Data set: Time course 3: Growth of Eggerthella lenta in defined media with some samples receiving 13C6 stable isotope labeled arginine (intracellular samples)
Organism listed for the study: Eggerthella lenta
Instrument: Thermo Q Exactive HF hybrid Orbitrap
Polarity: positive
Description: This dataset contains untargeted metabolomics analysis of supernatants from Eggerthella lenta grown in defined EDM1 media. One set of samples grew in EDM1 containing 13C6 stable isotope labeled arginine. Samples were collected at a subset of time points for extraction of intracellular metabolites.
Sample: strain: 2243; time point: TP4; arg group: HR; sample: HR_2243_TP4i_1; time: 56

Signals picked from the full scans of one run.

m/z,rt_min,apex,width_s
133.960,4.30,4.7e4,10
143.154,4.30,4.4e4,5
256.176,4.30,4.1e4,14
60.058,4.32,5.0e4,17
234.115,4.33,5.9e4,29
142.004,4.34,1.6e5,9
198.160,4.34,5.6e4,39
72.937,4.35,6.9e5,6
77.039,4.35,5.6e5,3
214.977,4.35,8.7e4,2
152.071,4.35,6.5e4,5
460.270,4.35,5.8e4,15
394.353,4.35,5.4e4,21
110.060,4.35,4.7e4,43
148.098,4.35,4.6e4,18
214.147,4.36,2.8e5,8
195.123,4.36,1.1e5,28
196.221,4.36,7.9e4,9
231.130,4.36,6.6e4,4
217.098,4.36,5.4e4,12
139.075,4.36,4.6e4,8
170.081,4.36,4.5e4,5
227.220,4.36,4.1e4,8
60.058,4.37,6.9e4,3
214.070,4.40,2.7e5,5
237.233,4.40,1.1e5,9
104.107,4.40,8.2e4,6
300.202,4.40,5.3e4,38
214.054,4.40,5.3e4,9
137.999,4.40,4.2e4,20
98.071,4.41,1.4e5,186
354.932,4.41,1.1e5,37
140.967,4.41,6.4e4,17
187.984,4.41,5.9e4,5
233.122,4.41,5.7e4,9
214.978,4.41,5.3e4,4
77.039,4.42,6.2e5,5
196.184,4.42,8.8e4,13
182.940,4.42,6.9e4,13
194.118,4.42,5.6e4,16
151.097,4.42,5.1e4,103
213.975,4.42,4.2e4,23
196.180,4.42,2.4e5,51
96.961,4.42,1.7e5,21
115.964,4.42,8.7e4,20
197.001,4.42,7.3e4,17
431.824,4.42,6.3e4,49
144.989,4.42,5.6e4,11
227.175,4.42,5.1e4,15
176.144,4.42,4.7e4,7
505.750,4.42,4.1e4,12
214.146,4.43,2.8e5,5
214.067,4.43,2.4e5,13
197.168,4.43,1.0e5,10
183.030,4.43,7.5e4,17
183.001,4.43,7.3e4,21
196.220,4.43,7.2e4,10
176.103,4.43,6.5e4,21
99.014,4.43,5.2e4,8
217.098,4.43,5.0e4,2
144.138,4.43,4.6e4,91
208.170,4.43,4.5e4,17
168.920,4.43,4.3e4,20
198.177,4.44,2.8e5,13
196.162,4.44,2.5e5,25
182.976,4.44,2.4e5,29
139.999,4.44,1.3e5,41
230.248,4.44,9.0e4,30
196.144,4.44,4.7e4,12
155.154,4.44,4.3e4,27
144.963,4.44,4.3e4,50
371.316,4.44,4.2e4,28
441.789,4.45,1.6e5,5
127.087,4.45,8.1e4,19
231.103,4.45,6.6e4,5
196.152,4.45,5.6e4,10
78.042,4.45,5.2e4,9
124.076,4.45,5.1e4,9
169.170,4.45,4.2e4,7
214.119,4.46,8.5e4,5
239.149,4.46,7.0e4,44
214.149,4.47,2.3e5,4
94.065,4.47,6.5e4,10
234.115,4.47,4.8e4,11
101.107,4.48,5.1e5,156
442.290,4.48,8.5e4,8
142.000,4.48,4.9e4,39
196.155,4.49,1.1e5,19
74.085,4.49,7.7e4,22
219.048,4.49,4.7e4,11
214.050,4.49,4.3e4,7
160.973,4.50,1.3e5,54
137.065,4.51,4.8e4,6
198.196,4.52,8.1e4,5
217.098,4.52,6.8e4,13
231.130,4.52,6.8e4,5
181.170,4.52,6.7e4,26
99.092,4.52,5.1e4,25
126.111,4.52,4.3e4,20
176.960,4.52,4.2e4,28
77.039,4.53,6.2e5,6
196.118,4.53,6.2e4,3
182.938,4.53,6.0e4,3
145.980,4.53,4.4e4,50
214.116,4.54,1.2e5,19
140.967,4.54,5.4e4,5
97.973,4.54,5.3e4,22
336.803,4.54,4.1e4,14
433.820,4.55,3.1e5,48
226.090,4.55,1.6e5,7
364.798,4.55,1.4e5,41
197.168,4.55,9.5e4,6
111.055,4.55,7.2e4,39
190.979,4.55,4.6e4,17
131.163,4.55,4.2e4,14
144.988,4.55,4.1e4,7
214.028,4.56,1.1e5,6
187.985,4.56,6.8e4,24
184.181,4.56,4.3e4,24
141.966,4.58,2.2e5,4
435.820,4.58,6.6e4,17
141.971,4.58,6.1e4,4
318.908,4.58,4.3e4,11
125.071,4.59,3.1e5,77
140.967,4.59,7.0e4,6
99.014,4.59,6.9e4,10
71.972,4.59,4.5e4,50
122.097,4.61,3.2e5,10
192.160,4.61,3.1e5,7
330.916,4.61,2.6e5,49
141.965,4.61,2.5e5,66
182.995,4.61,2.5e5,66
154.086,4.61,1.2e5,6
197.168,4.61,1.0e5,7
113.071,4.61,8.7e4,10
198.196,4.61,8.5e4,4
111.985,4.61,8.1e4,19
60.058,4.61,8.0e4,7
304.902,4.61,5.5e4,21
112.087,4.61,5.0e4,15
198.177,4.61,2.5e5,5
290.196,4.61,5.8e4,3
273.254,4.61,5.5e4,12
462.147,4.61,4.9e4,10
258.886,4.61,4.8e4,14
130.159,4.62,4.3e5,35
881.638,4.62,5.6e4,4
218.091,4.62,4.3e4,21
214.049,4.63,5.6e4,8
357.824,4.63,5.4e4,45
241.228,4.63,5.2e4,73
105.070,4.64,2.9e5,7
181.993,4.64,1.1e5,39
214.060,4.64,9.7e4,24
197.001,4.64,9.4e4,4
99.014,4.64,7.0e4,4
332.207,4.64,6.3e4,7
196.144,4.64,5.6e4,8
99.055,4.64,5.4e4,4
110.060,4.64,4.9e4,54
420.319,4.64,4.9e4,4
96.961,4.65,1.7e5,20
129.102,4.65,1.7e5,71
143.963,4.65,1.5e5,43
183.985,4.65,1.5e5,11
96.045,4.65,7.9e4,10
217.098,4.65,5.8e4,10
156.139,4.65,5.0e4,8
285.894,4.66,5.4e5,48
100.932,4.66,3.3e5,57
214.031,4.66,3.0e5,16
291.885,4.66,1.6e5,46
327.919,4.66,1.4e5,46
538.723,4.66,1.3e5,33
303.904,4.66,1.1e5,49
244.867,4.66,9.4e4,40
182.998,4.66,9.3e4,43
182.940,4.66,7.3e4,31
115.964,4.66,6.8e4,13
366.798,4.66,6.6e4,24
432.823,4.66,5.4e4,40
316.797,4.66,4.9e4,14
214.041,4.66,4.9e4,4
314.015,4.66,4.8e4,4
338.342,4.66,4.5e4,11
143.959,4.67,7.2e5,18
198.177,4.67,2.7e5,4
326.921,4.67,2.6e5,44
359.819,4.67,2.5e5,61
274.274,4.67,2.3e5,17
329.919,4.67,2.1e5,55
318.793,4.67,1.8e5,44
118.943,4.67,7.7e4,29
276.897,4.67,6.8e4,31
115.979,4.67,6.8e4,16
182.968,4.67,6.4e4,19
213.973,4.67,5.0e4,8
84.045,4.67,4.6e4,37
171.113,4.67,4.2e4,5
98.966,4.67,4.1e4,5
